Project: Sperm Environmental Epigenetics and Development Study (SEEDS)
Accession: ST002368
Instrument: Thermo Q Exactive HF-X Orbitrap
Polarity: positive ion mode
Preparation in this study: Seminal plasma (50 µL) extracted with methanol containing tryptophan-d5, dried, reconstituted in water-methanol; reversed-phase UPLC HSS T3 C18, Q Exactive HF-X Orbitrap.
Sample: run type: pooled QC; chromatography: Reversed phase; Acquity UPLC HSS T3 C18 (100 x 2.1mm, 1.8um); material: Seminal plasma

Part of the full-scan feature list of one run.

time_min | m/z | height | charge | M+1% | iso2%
11.58 | 213.1273 | 8.9e5 | - | - | -
11.58 | 395.1805 | 8.6e5 | - | - | -
11.61 | 180.1359 | 2.6e7 | 1 | 9 | -
11.61 | 441.2097 | 1.0e6 | - | - | -
11.61 | 113.0598 | 9.6e5 | - | - | -
11.63 | 351.2164 | 2.4e6 | - | - | -
11.63 | 513.2997 | 1.7e6 | - | - | -
11.63 | 349.1986 | 1.3e6 | - | - | -
11.63 | 251.1252 | 1.2e6 | - | - | -
11.66 | 134.1176 | 1.6e7 | - | - | -
11.66 | 263.1641 | 9.0e6 | - | - | -
11.66 | 245.1536 | 4.5e6 | - | - | -
11.68 | 227.9747 | 9.2e5 | - | - | -
11.71 | 132.9584 | 1.1e7 | - | - | -
11.71 | 155.0296 | 5.2e6 | - | - | -
11.71 | 401.2299 | 5.0e6 | - | - | -
11.71 | 343.2267 | 2.1e6 | - | - | -
11.71 | 239.1253 | 1.3e6 | - | - | -
11.71 | 325.2162 | 1.1e6 | - | - | -
11.71 | 417.1949 | 8.5e5 | - | - | -
11.74 | 196.0030 | 2.3e7 | - | - | -
11.74 | 266.1725 | 2.2e7 | - | - | -
11.74 | 151.0053 | 2.1e7 | 1 | 4 | 21
11.74 | 134.1176 | 1.7e7 | - | - | -
11.74 | 168.9804 | 1.5e7 | - | - | -
11.74 | 226.1802 | 1.4e7 | - | - | -
11.74 | 127.0347 | 6.0e6 | - | - | -
11.74 | 154.9558 | 3.3e6 | - | - | -
11.74 | 121.0173 | 1.9e6 | - | - | -
11.74 | 194.0076 | 1.4e6 | - | - | -
11.74 | 260.0009 | 9.7e5 | - | - | -
11.76 | 179.1067 | 4.6e6 | - | - | -
11.76 | 241.1409 | 1.5e6 | - | - | -
11.76 | 277.1409 | 1.4e6 | - | - | -
11.76 | 395.2404 | 9.0e5 | - | - | -
11.82 | 267.1566 | 3.6e6 | - | - | -
11.82 | 235.1304 | 2.5e6 | - | - | -
11.82 | 227.1642 | 1.5e6 | - | - | -
11.82 | 480.2749 | 1.3e6 | - | - | -
11.84 | 301.2161 | 1.0e7 | 1 | 19 | -
11.84 | 299.2005 | 8.8e6 | 1 | 19 | -
11.84 | 319.2267 | 4.9e6 | - | - | -
11.84 | 275.2005 | 2.7e6 | - | - | -
11.84 | 337.2372 | 2.1e6 | - | - | -
11.84 | 351.2146 | 1.4e6 | - | - | -
11.84 | 331.2267 | 1.1e6 | - | - | -
11.84 | 215.1755 | 9.1e5 | - | - | -
11.87 | 379.2454 | 9.0e6 | - | - | -
11.87 | 303.2317 | 7.1e6 | - | - | -
11.87 | 211.1305 | 1.8e6 | - | - | -
11.87 | 393.2246 | 1.3e6 | - | - | -
11.87 | 116.9840 | 1.2e6 | - | - | -
11.87 | 123.1169 | 1.2e6 | - | - | -
11.89 | 243.1955 | 6.4e6 | - | - | -
11.89 | 95.0856 | 5.7e6 | - | - | -
11.89 | 175.1482 | 4.1e6 | - | - | -
11.89 | 109.1013 | 4.1e6 | - | - | -
11.89 | 193.1588 | 3.9e6 | - | - | -
11.89 | 211.1693 | 3.5e6 | - | - | -
11.89 | 312.1481 | 3.1e6 | - | - | -
11.89 | 268.1882 | 2.6e6 | - | - | -
11.89 | 133.1013 | 8.5e5 | - | - | -
11.94 | 163.9767 | 2.2e7 | - | - | -
11.94 | 118.9791 | 1.9e7 | - | - | -
11.94 | 120.9795 | 1.8e7 | - | - | -
11.94 | 134.9965 | 7.6e6 | - | - | -
11.94 | 237.1461 | 2.0e6 | - | - | -
11.97 | 373.1985 | 1.9e7 | 1 | 21 | -
11.97 | 297.1849 | 2.1e6 | - | - | -
11.97 | 421.1898 | 1.0e6 | - | - | -
11.99 | 335.2215 | 2.4e7 | 1 | 21 | -
11.99 | 299.2005 | 1.9e7 | 1 | 23 | -
11.99 | 329.1722 | 1.2e7 | 1 | 18 | -
11.99 | 450.3215 | 1.1e7 | 1 | 26 | -
11.99 | 333.2059 | 1.1e7 | 1 | 19 | -
11.99 | 315.1954 | 7.8e6 | 1 | 20 | -
11.99 | 355.1879 | 7.6e6 | - | - | -
11.99 | 289.1798 | 6.4e6 | - | - | -
11.99 | 391.1792 | 5.3e6 | 1 | 22 | -
11.99 | 271.1692 | 3.7e6 | - | - | -
11.99 | 281.1900 | 2.7e6 | - | - | -
11.99 | 245.1900 | 2.4e6 | - | - | -
11.99 | 289.2161 | 2.4e6 | - | - | -
11.99 | 271.2056 | 2.3e6 | - | - | -
11.99 | 257.1899 | 2.3e6 | - | - | -
11.99 | 423.2055 | 2.1e6 | - | - | -
11.99 | 397.1962 | 1.9e6 | - | - | -
11.99 | 407.1517 | 1.4e6 | - | - | -
11.99 | 227.1795 | 1.4e6 | - | - | -
11.99 | 409.1520 | 1.4e6 | - | - | -
11.99 | 145.1013 | 1.1e6 | - | - | -
11.99 | 437.1848 | 1.0e6 | - | - | -
11.99 | 229.1946 | 9.5e5 | - | - | -
12.02 | 198.1853 | 3.7e6 | - | - | -
12.04 | 247.1304 | 1.5e6 | - | - | -
12.04 | 100.0838 | 9.3e5 | - | - | -
12.07 | 163.9767 | 2.2e7 | - | - | -
12.07 | 120.9795 | 2.0e7 | 1 | 2 | -
12.07 | 168.9804 | 1.5e7 | 1 | 3 | -
12.07 | 173.0289 | 1.5e7 | - | - | -
